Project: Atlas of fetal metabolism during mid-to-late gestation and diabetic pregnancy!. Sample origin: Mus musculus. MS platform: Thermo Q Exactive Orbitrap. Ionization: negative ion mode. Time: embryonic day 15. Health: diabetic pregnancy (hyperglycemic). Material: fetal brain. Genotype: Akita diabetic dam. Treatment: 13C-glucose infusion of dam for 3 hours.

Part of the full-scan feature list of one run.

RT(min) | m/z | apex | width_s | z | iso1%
6.71 | 214.995 | 5.4e4 | 28 | - | -
6.71 | 132.065 | 5.3e4 | 25 | - | -
6.71 | 355.104 | 5.1e4 | 28 | - | -
6.71 | 269.015 | 4.4e4 | 19 | - | -
6.71 | 390.980 | 4.3e4 | 25 | - | -
6.71 | 176.055 | 4.0e4 | 19 | - | -
6.71 | 267.017 | 4.0e4 | 12 | - | -
6.71 | 327.086 | 3.7e4 | 28 | - | -
6.71 | 382.995 | 3.7e4 | 25 | - | -
6.71 | 472.129 | 3.7e4 | 12 | - | -
6.71 | 362.026 | 3.6e4 | 19 | - | -
6.71 | 211.930 | 3.4e4 | 19 | - | -
6.71 | 317.108 | 3.0e4 | 16 | - | -
6.76 | 225.065 | 2.0e5 | 19 | - | -
6.76 | 247.040 | 1.8e5 | 15 | - | -
6.76 | 144.005 | 1.8e5 | 28 | - | -
6.76 | 286.911 | 1.3e5 | 25 | - | -
6.76 | 220.057 | 1.3e5 | 19 | - | -
6.76 | 178.005 | 1.3e5 | 12 | - | -
6.76 | 118.035 | 1.2e5 | 22 | - | -
6.76 | 363.022 | 1.2e5 | 19 | - | -
6.76 | 377.155 | 1.0e5 | 15 | - | -
6.76 | 244.022 | 9.8e4 | 25 | - | -
6.76 | 370.139 | 9.7e4 | 15 | - | -
6.76 | 373.098 | 8.5e4 | 19 | - | -
6.76 | 372.970 | 8.1e4 | 28 | - | -
6.76 | 321.048 | 7.9e4 | 22 | - | -
6.76 | 344.074 | 6.7e4 | 12 | - | -
6.76 | 311.108 | 6.7e4 | 12 | - | -
6.76 | 184.081 | 6.6e4 | 25 | - | -
6.76 | 418.111 | 6.1e4 | 16 | - | -
6.76 | 222.064 | 5.5e4 | 16 | - | -
6.76 | 222.055 | 4.2e4 | 19 | - | -
6.76 | 232.924 | 3.9e4 | 26 | - | -
6.76 | 246.019 | 3.8e4 | 16 | - | -
6.76 | 88.003 | 3.7e4 | 75 | - | -
6.76 | 369.084 | 3.7e4 | 22 | - | -
6.76 | 192.050 | 3.5e4 | 12 | - | -
6.76 | 284.048 | 3.3e4 | 16 | - | -
6.76 | 379.015 | 3.3e4 | 19 | - | -
6.76 | 171.076 | 3.0e4 | 25 | - | -
6.76 | 288.992 | 3.0e4 | 26 | - | -
6.81 | 292.016 | 2.1e5 | 18 | - | -
6.81 | 195.123 | 1.9e5 | 27 | - | -
6.81 | 377.129 | 1.7e5 | 15 | - | -
6.81 | 72.008 | 1.7e5 | 22 | - | -
6.81 | 381.030 | 1.6e5 | 31 | - | -
6.81 | 74.023 | 1.5e5 | 22 | - | -
6.81 | 193.012 | 1.5e5 | 12 | - | -
6.81 | 391.135 | 1.2e5 | 15 | - | -
6.81 | 256.049 | 1.1e5 | 28 | - | -
6.81 | 395.011 | 1.1e5 | 15 | - | -
6.81 | 369.015 | 1.1e5 | 12 | - | -
6.81 | 306.149 | 1.0e5 | 15 | - | -
6.81 | 158.042 | 8.8e4 | 15 | - | -
6.81 | 227.088 | 8.5e4 | 25 | - | -
6.81 | 210.033 | 7.3e4 | 28 | - | -
6.81 | 247.049 | 6.6e4 | 15 | - | -
6.81 | 274.177 | 6.5e4 | 18 | - | -
6.81 | 298.028 | 6.0e4 | 12 | - | -
6.81 | 209.066 | 6.0e4 | 22 | - | -
6.81 | 216.050 | 5.3e4 | 18 | - | -
6.81 | 318.012 | 5.2e4 | 15 | - | -
6.81 | 119.047 | 5.1e4 | 15 | - | -
6.81 | 344.109 | 4.9e4 | 18 | - | -
6.81 | 134.044 | 4.5e4 | 25 | - | -
6.81 | 380.087 | 4.4e4 | 12 | - | -
6.81 | 249.056 | 4.2e4 | 16 | - | -
6.81 | 244.067 | 4.2e4 | 12 | - | -
6.81 | 388.124 | 4.1e4 | 15 | - | -
6.81 | 217.082 | 3.7e4 | 16 | - | -
6.81 | 186.087 | 3.1e4 | 15 | - | -
6.81 | 72.992 | 2.8e4 | 34 | - | -
6.81 | 229.030 | 2.7e4 | 19 | - | -
6.87 | 381.071 | 2.4e5 | 21 | - | -
6.87 | 322.094 | 2.3e5 | 18 | - | -
6.87 | 391.108 | 2.1e5 | 15 | - | -
6.87 | 118.064 | 2.0e5 | 15 | - | -
6.87 | 377.001 | 1.9e5 | 15 | - | -
6.87 | 401.056 | 1.8e5 | 28 | - | -
6.87 | 182.989 | 1.5e5 | 39 | - | -
6.87 | 146.044 | 1.3e5 | 18 | - | -
6.87 | 118.045 | 1.3e5 | 18 | - | -
6.87 | 118.083 | 1.2e5 | 21 | - | -
6.87 | 118.037 | 1.1e5 | 15 | - | -
6.87 | 431.103 | 1.1e5 | 15 | - | -
6.87 | 328.124 | 9.7e4 | 15 | - | -
6.87 | 177.039 | 8.6e4 | 18 | - | -
6.87 | 227.033 | 8.5e4 | 31 | - | -
6.87 | 148.032 | 8.4e4 | 34 | - | -
6.87 | 429.139 | 8.0e4 | 12 | - | -
6.87 | 201.070 | 7.9e4 | 18 | - | -
6.87 | 300.085 | 7.4e4 | 12 | - | -
6.87 | 398.098 | 7.2e4 | 12 | - | -
6.87 | 405.124 | 6.7e4 | 12 | - | -
6.87 | 449.113 | 6.2e4 | 12 | - | -
6.87 | 90.970 | 5.9e4 | 140 | - | -
6.87 | 405.087 | 5.6e4 | 12 | - | -
6.87 | 413.110 | 5.6e4 | 15 | - | -
6.87 | 118.044 | 5.4e4 | 18 | - | -
6.87 | 198.060 | 5.3e4 | 15 | - | -
6.87 | 376.005 | 5.2e4 | 15 | - | -
6.87 | 366.120 | 4.9e4 | 15 | - | -
6.87 | 368.124 | 4.5e4 | 25 | - | -
6.87 | 386.093 | 4.5e4 | 12 | - | -
6.87 | 229.083 | 4.1e4 | 28 | - | -
6.87 | 399.130 | 4.1e4 | 12 | - | -
6.87 | 118.055 | 4.0e4 | 18 | - | -
6.87 | 226.954 | 3.7e4 | 31 | - | -
6.87 | 182.977 | 3.3e4 | 15 | - | -
6.87 | 182.021 | 3.3e4 | 12 | - | -
6.87 | 94.989 | 3.3e4 | 88 | - | -
6.91 | 358.135 | 2.4e5 | 15 | - | -
6.91 | 221.052 | 2.2e5 | 41 | - | -
6.91 | 443.120 | 1.7e5 | 15 | - | -
6.91 | 195.121 | 1.3e5 | 24 | - | -
6.91 | 304.134 | 1.2e5 | 15 | - | -
6.91 | 309.093 | 1.1e5 | 18 | - | -
6.91 | 270.128 | 8.0e4 | 15 | - | -
6.91 | 223.049 | 7.6e4 | 18 | - | -
6.91 | 369.066 | 4.9e4 | 18 | - | -
6.91 | 184.988 | 4.8e4 | 97 | - | -
6.91 | 130.013 | 4.4e4 | 66 | - | -
6.91 | 144.065 | 4.4e4 | 15 | - | -
6.91 | 313.003 | 3.0e4 | 28 | - | -
6.91 | 337.040 | 2.2e4 | 25 | - | -
6.97 | 314.018 | 1.6e5 | 21 | - | -
6.97 | 521.032 | 1.6e5 | 15 | - | -
6.97 | 334.080 | 1.4e5 | 12 | - | -
6.97 | 149.044 | 1.3e5 | 27 | - | -
6.97 | 646.047 | 9.5e4 | 12 | - | -
6.97 | 195.057 | 9.2e4 | 27 | - | -
6.97 | 375.114 | 7.1e4 | 21 | - | -
6.97 | 382.102 | 6.5e4 | 15 | - | -
6.97 | 282.064 | 6.0e4 | 15 | - | -
6.97 | 442.122 | 4.1e4 | 25 | - | -
6.97 | 221.066 | 3.6e4 | 12 | - | -
6.97 | 375.140 | 3.6e4 | 22 | - | -
6.97 | 173.044 | 3.2e4 | 106 | - | -
7.02 | 320.065 | 1.6e5 | 21 | - | -
7.02 | 389.121 | 1.2e5 | 21 | - | -
7.02 | 168.042 | 8.4e4 | 24 | - | -
7.02 | 185.027 | 4.7e4 | 53 | - | -
7.07 | 126.039 | 1.3e5 | 24 | - | -
7.07 | 427.125 | 9.1e4 | 15 | - | -
7.07 | 231.098 | 8.9e4 | 24 | - | -
7.12 | 999.108 | 1.8e5 | 15 | - | -
7.12 | 756.151 | 1.1e5 | 15 | - | -
7.12 | 207.989 | 1.0e5 | 24 | - | -
7.12 | 125.985 | 1.0e5 | 24 | - | -
7.12 | 272.999 | 8.7e4 | 30 | - | -
7.12 | 254.033 | 8.1e4 | 36 | - | -
7.12 | 249.075 | 7.9e4 | 15 | - | -
7.12 | 242.079 | 6.3e4 | 21 | - | -
7.12 | 242.051 | 4.7e4 | 21 | - | -
7.17 | 149.985 | 1.2e5 | 15 | - | -
7.17 | 334.044 | 1.2e5 | 27 | - | -
7.17 | 294.028 | 1.2e5 | 24 | - | -
7.17 | 81.951 | 1.1e5 | 24 | - | -
7.17 | 367.104 | 1.1e5 | 27 | - | -
7.17 | 226.048 | 1.0e5 | 21 | - | -
7.17 | 373.124 | 1.0e5 | 12 | - | -
7.17 | 376.031 | 9.2e4 | 21 | - | -
7.17 | 128.006 | 8.6e4 | 21 | - | -
7.17 | 93.971 | 8.2e4 | 21 | - | -
7.21 | 167.996 | 1.8e5 | 21 | - | -
7.21 | 249.129 | 1.7e5 | 12 | - | -
7.21 | 182.897 | 1.7e5 | 114 | - | -
7.21 | 880.148 | 1.6e5 | 15 | - | -
7.21 | 125.964 | 1.5e5 | 18 | - | -
7.21 | 299.100 | 1.4e5 | 21 | - | -
7.21 | 125.986 | 1.2e5 | 18 | - | -
7.21 | 596.083 | 1.2e5 | 15 | - | -
7.21 | 637.193 | 9.5e4 | 12 | - | -
7.21 | 253.013 | 7.8e4 | 18 | - | -
7.21 | 78.957 | 6.1e4 | 33 | - | -
7.21 | 197.974 | 5.7e4 | 15 | - | -
7.26 | 299.031 | 2.3e5 | 21 | - | -
7.26 | 362.077 | 2.1e5 | 27 | - | -
7.26 | 761.188 | 1.7e5 | 15 | - | -
7.26 | 88.060 | 1.5e5 | 24 | - | -
7.26 | 886.202 | 1.2e5 | 12 | - | -
7.26 | 423.094 | 1.2e5 | 21 | - | -
7.26 | 402.163 | 9.5e4 | 21 | - | -
7.26 | 366.084 | 8.4e4 | 39 | - | -
7.26 | 270.065 | 8.4e4 | 27 | - | -
7.26 | 299.901 | 6.9e4 | 15 | - | -
7.26 | 88.028 | 6.8e4 | 24 | - | -
7.31 | 130.077 | 2.3e5 | 24 | - | -
7.31 | 175.003 | 2.1e5 | 15 | - | -
7.31 | 425.053 | 2.0e5 | 15 | - | -
7.31 | 392.200 | 1.9e5 | 12 | - | -
7.31 | 145.040 | 1.9e5 | 15 | - | -
7.31 | 556.122 | 1.8e5 | 15 | - | -
7.31 | 130.101 | 1.7e5 | 24 | - | -
7.31 | 131.033 | 1.5e5 | 45 | - | -
7.31 | 143.034 | 1.4e5 | 33 | - | -
7.31 | 278.998 | 1.2e5 | 33 | - | -
7.31 | 432.127 | 1.1e5 | 21 | - | -
7.31 | 353.095 | 1.1e5 | 15 | - | -
7.31 | 351.034 | 8.8e4 | 18 | - | -
7.31 | 382.062 | 8.8e4 | 27 | - | -
7.31 | 413.155 | 8.8e4 | 27 | - | -
7.31 | 123.977 | 8.2e4 | 21 | - | -
7.31 | 767.242 | 7.7e4 | 15 | - | -
7.31 | 89.036 | 7.6e4 | 21 | - | -
7.31 | 727.152 | 6.5e4 | 12 | - | -
7.31 | 130.013 | 5.5e4 | 21 | - | -
7.37 | 276.131 | 2.1e5 | 15 | - | -
7.37 | 88.042 | 1.9e5 | 21 | - | -
7.37 | 562.177 | 1.4e5 | 18 | - | -
7.37 | 253.001 | 1.4e5 | 36 | - | -
7.37 | 238.020 | 1.3e5 | 27 | - | -
7.37 | 337.088 | 1.3e5 | 30 | - | -
7.37 | 366.066 | 1.1e5 | 21 | - | -
7.37 | 96.976 | 1.1e5 | 302 | - | -
7.37 | 321.104 | 1.1e5 | 18 | - | -
7.37 | 304.078 | 1.0e5 | 24 | - | -
7.37 | 283.113 | 9.4e4 | 15 | - | -
7.37 | 167.064 | 8.2e4 | 24 | - | -
7.37 | 85.999 | 7.7e4 | 21 | - | -
7.37 | 319.078 | 7.4e4 | 24 | - | -
7.37 | 113.054 | 7.1e4 | 48 | - | -
7.37 | 236.004 | 6.0e4 | 54 | - | -
7.37 | 184.893 | 5.8e4 | 77 | - | -
7.37 | 322.021 | 5.7e4 | 18 | - | -
7.37 | 184.933 | 5.3e4 | 51 | - | -
7.41 | 185.075 | 2.4e5 | 27 | - | -
7.41 | 228.080 | 2.3e5 | 18 | - | -
7.41 | 125.016 | 2.3e5 | 21 | - | -
7.41 | 88.030 | 2.2e5 | 9 | - | -
7.41 | 175.011 | 2.2e5 | 27 | - | -
7.41 | 522.086 | 2.1e5 | 18 | - | -
7.41 | 152.043 | 1.9e5 | 27 | - | -
7.41 | 124.027 | 1.9e5 | 27 | - | -
7.41 | 130.046 | 1.9e5 | 9 | - | -
7.41 | 146.058 | 1.8e5 | 24 | - | -
7.41 | 175.058 | 1.8e5 | 12 | - | -
7.41 | 325.124 | 1.7e5 | 18 | - | -
7.41 | 182.991 | 1.6e5 | 27 | - | -
7.41 | 341.149 | 1.4e5 | 18 | - | -
7.41 | 118.040 | 1.4e5 | 33 | - | -
7.41 | 121.039 | 1.3e5 | 24 | - | -
7.41 | 73.568 | 1.1e5 | 21 | - | -
7.41 | 376.100 | 9.3e4 | 21 | - | -
7.41 | 114.026 | 9.0e4 | 24 | - | -
7.41 | 313.135 | 8.6e4 | 21 | - | -
7.41 | 125.034 | 8.4e4 | 18 | - | -
7.41 | 477.124 | 8.3e4 | 12 | - | -
7.41 | 182.065 | 7.1e4 | 30 | - | -
7.41 | 201.020 | 6.9e4 | 24 | - | -
7.41 | 102.026 | 6.8e4 | 45 | - | -
7.41 | 359.118 | 5.4e4 | 12 | - | -
7.41 | 202.071 | 5.4e4 | 18 | - | -
7.41 | 73.567 | 5.0e4 | 21 | - | -
7.41 | 169.007 | 5.0e4 | 12 | - | -
7.46 | 174.990 | 2.3e5 | 21 | - | -
7.46 | 88.049 | 1.8e5 | 18 | - | -
7.46 | 145.108 | 1.6e5 | 18 | - | -
7.46 | 182.937 | 1.4e5 | 39 | - | -
7.46 | 167.042 | 1.0e5 | 18 | - | -
7.46 | 105.036 | 9.4e4 | 24 | - | -
7.46 | 241.011 | 9.3e4 | 24 | - | -
7.46 | 129.037 | 8.7e4 | 15 | - | -
7.46 | 123.047 | 8.7e4 | 36 | - | -
7.46 | 350.988 | 7.3e4 | 12 | - | -
7.46 | 145.085 | 5.4e4 | 18 | - | -
7.46 | 236.077 | 5.0e4 | 12 | - | -
7.46 | 195.080 | 4.2e4 | 12 | - | -
7.51 | 378.072 | 2.0e5 | 27 | - | -
7.51 | 365.134 | 1.5e5 | 15 | - | -
7.51 | 196.028 | 9.6e4 | 21 | - | -
7.51 | 321.129 | 9.1e4 | 24 | - | -
7.51 | 341.050 | 6.1e4 | 21 | - | -
7.56 | 175.039 | 2.3e5 | 27 | - | -
7.56 | 411.074 | 2.0e5 | 21 | - | -
7.56 | 123.970 | 1.9e5 | 18 | - | -
7.56 | 471.104 | 1.8e5 | 18 | - | -
7.56 | 382.549 | 1.7e5 | 18 | - | -
7.56 | 188.103 | 1.7e5 | 21 | - | -
7.56 | 183.030 | 1.6e5 | 36 | - | -
7.56 | 306.135 | 1.4e5 | 27 | - | -
7.56 | 394.098 | 1.2e5 | 18 | - | -
7.56 | 221.076 | 1.1e5 | 21 | - | -
7.56 | 383.099 | 8.8e4 | 24 | - | -
7.56 | 417.094 | 7.0e4 | 24 | - | -
7.56 | 254.697 | 6.9e4 | 21 | - | -
7.56 | 174.077 | 6.3e4 | 15 | - | -
7.56 | 384.049 | 6.1e4 | 21 | - | -
7.56 | 265.019 | 5.4e4 | 24 | - | -
7.56 | 130.999 | 5.2e4 | 15 | - | -
7.61 | 375.036 | 2.2e5 | 39 | - | -
7.61 | 278.033 | 1.4e5 | 39 | - | -
7.61 | 393.047 | 1.4e5 | 18 | - | -
7.61 | 468.111 | 1.1e5 | 15 | - | -
7.61 | 766.106 | 1.0e5 | 15 | - | -
7.61 | 306.020 | 9.3e4 | 27 | - | -
7.61 | 481.099 | 8.9e4 | 15 | - | -
7.61 | 374.040 | 5.5e4 | 12 | - | -
7.61 | 143.045 | 4.2e4 | 18 | - | -
7.66 | 390.080 | 2.3e5 | 15 | - | -
7.66 | 264.108 | 1.8e5 | 21 | - | -
7.66 | 613.159 | 1.8e5 | 12 | 1 | 57
7.66 | 328.058 | 1.5e5 | 18 | - | -
7.66 | 174.959 | 1.2e5 | 24 | - | -
7.66 | 263.009 | 1.2e5 | 21 | - | -
7.66 | 170.996 | 9.4e4 | 30 | - | -
7.66 | 145.049 | 9.1e4 | 54 | - | -
7.66 | 339.063 | 8.3e4 | 21 | - | -
7.66 | 76.519 | 6.6e4 | 18 | - | -
7.66 | 182.930 | 4.9e4 | 57 | - | -
7.66 | 339.084 | 4.6e4 | 15 | - | -
7.66 | 185.056 | 3.4e4 | 24 | - | -
7.71 | 307.114 | 2.0e5 | 27 | - | -
7.71 | 306.094 | 1.9e5 | 21 | - | -
7.71 | 306.091 | 1.8e5 | 21 | - | -
7.71 | 306.219 | 1.7e5 | 18 | - | -
7.71 | 272.088 | 1.7e5 | 24 | - | -
7.71 | 521.131 | 1.6e5 | 15 | 1 | 39
7.71 | 444.171 | 1.4e5 | 18 | - | -
7.71 | 328.127 | 1.3e5 | 18 | - | -
7.71 | 353.072 | 8.5e4 | 18 | - | -
7.71 | 358.090 | 6.2e4 | 18 | - | -
7.71 | 153.531 | 5.1e4 | 18 | - | -
7.71 | 299.024 | 4.5e4 | 18 | - | -
7.71 | 380.082 | 4.3e4 | 15 | - | -
7.71 | 295.093 | 4.2e4 | 15 | - | -
7.76 | 305.936 | 1.6e5 | 24 | - | -
7.76 | 244.162 | 1.5e5 | 24 | - | -
7.76 | 320.061 | 1.4e5 | 18 | - | -
7.76 | 281.045 | 1.0e5 | 18 | - | -
7.76 | 271.060 | 9.0e4 | 18 | - | -
7.76 | 146.070 | 8.6e4 | 27 | - | -
7.76 | 326.108 | 8.0e4 | 24 | - | -
7.76 | 135.539 | 7.9e4 | 21 | - | -
7.76 | 285.933 | 6.7e4 | 15 | - | -
7.76 | 292.067 | 6.4e4 | 36 | - | -
7.76 | 214.132 | 5.7e4 | 12 | - | -
7.76 | 290.062 | 5.3e4 | 27 | - | -
7.76 | 454.125 | 5.1e4 | 15 | - | -
7.76 | 99.044 | 5.1e4 | 24 | - | -
7.76 | 144.065 | 4.9e4 | 21 | - | -
7.76 | 214.015 | 3.5e4 | 12 | - | -
7.76 | 170.045 | 2.8e4 | 18 | - | -
7.81 | 147.067 | 1.9e5 | 15 | - | -
7.81 | 146.037 | 1.8e5 | 24 | - | -
7.81 | 134.035 | 1.8e5 | 9 | - | -
7.81 | 361.101 | 1.4e5 | 15 | - | -
7.81 | 475.145 | 1.2e5 | 18 | - | -
7.81 | 146.034 | 1.1e5 | 24 | - | -
7.81 | 148.045 | 9.9e4 | 18 | - | -
7.81 | 204.050 | 7.7e4 | 18 | - | -
7.81 | 242.079 | 7.4e4 | 21 | - | -
7.81 | 152.001 | 6.8e4 | 21 | - | -
7.81 | 295.105 | 5.8e4 | 12 | - | -
7.81 | 306.214 | 5.7e4 | 15 | - | -
7.81 | 105.065 | 5.6e4 | 18 | - | -
7.81 | 472.135 | 5.1e4 | 12 | - | -
7.81 | 170.033 | 4.7e4 | 27 | - | -
7.81 | 287.100 | 4.5e4 | 15 | - | -
7.81 | 672.207 | 4.5e4 | 15 | - | -
7.81 | 236.030 | 3.4e4 | 21 | - | -
7.81 | 218.034 | 3.4e4 | 15 | - | -
7.81 | 225.098 | 3.2e4 | 15 | - | -
7.86 | 182.897 | 1.6e5 | 80 | - | -
7.86 | 96.971 | 1.4e5 | 15 | - | -
7.86 | 96.959 | 1.3e5 | 15 | - | -
7.86 | 96.965 | 1.3e5 | 18 | - | -
7.86 | 247.093 | 1.2e5 | 24 | - | -
7.86 | 293.099 | 1.1e5 | 18 | - | -
7.86 | 245.056 | 1.1e5 | 21 | - | -
7.86 | 226.048 | 1.0e5 | 27 | - | -
7.86 | 695.242 | 1.0e5 | 15 | - | -
7.86 | 149.049 | 7.7e4 | 18 | - | -
7.86 | 96.956 | 6.2e4 | 27 | - | -
7.86 | 294.101 | 6.0e4 | 12 | - | -
7.86 | 315.080 | 5.5e4 | 21 | - | -
7.86 | 349.119 | 5.4e4 | 18 | - | -
7.86 | 423.029 | 5.2e4 | 21 | - | -
7.86 | 637.192 | 5.0e4 | 15 | - | -
7.86 | 357.133 | 3.9e4 | 18 | - | -
7.86 | 177.040 | 3.5e4 | 27 | - | -
7.86 | 316.083 | 3.3e4 | 18 | - | -
7.86 | 140.010 | 2.8e4 | 21 | - | -
7.91 | 174.058 | 1.9e5 | 21 | - | -
7.91 | 548.189 | 1.8e5 | 15 | - | -
7.91 | 244.069 | 1.4e5 | 21 | - | -
7.91 | 146.032 | 1.4e5 | 15 | - | -
7.91 | 659.230 | 1.2e5 | 15 | 1 | 62
7.91 | 476.163 | 1.2e5 | 15 | 1 | 47
7.91 | 180.951 | 1.1e5 | 24 | - | -
7.91 | 154.026 | 1.1e5 | 24 | - | -
7.91 | 294.050 | 1.1e5 | 18 | - | -
7.91 | 512.176 | 9.5e4 | 12 | - | -
7.91 | 351.093 | 8.4e4 | 30 | - | -
7.91 | 167.034 | 6.3e4 | 21 | - | -
7.91 | 250.092 | 6.2e4 | 21 | - | -
7.91 | 544.166 | 6.1e4 | 12 | - | -
7.91 | 337.128 | 5.9e4 | 21 | - | -
7.91 | 478.171 | 5.8e4 | 15 | - | -
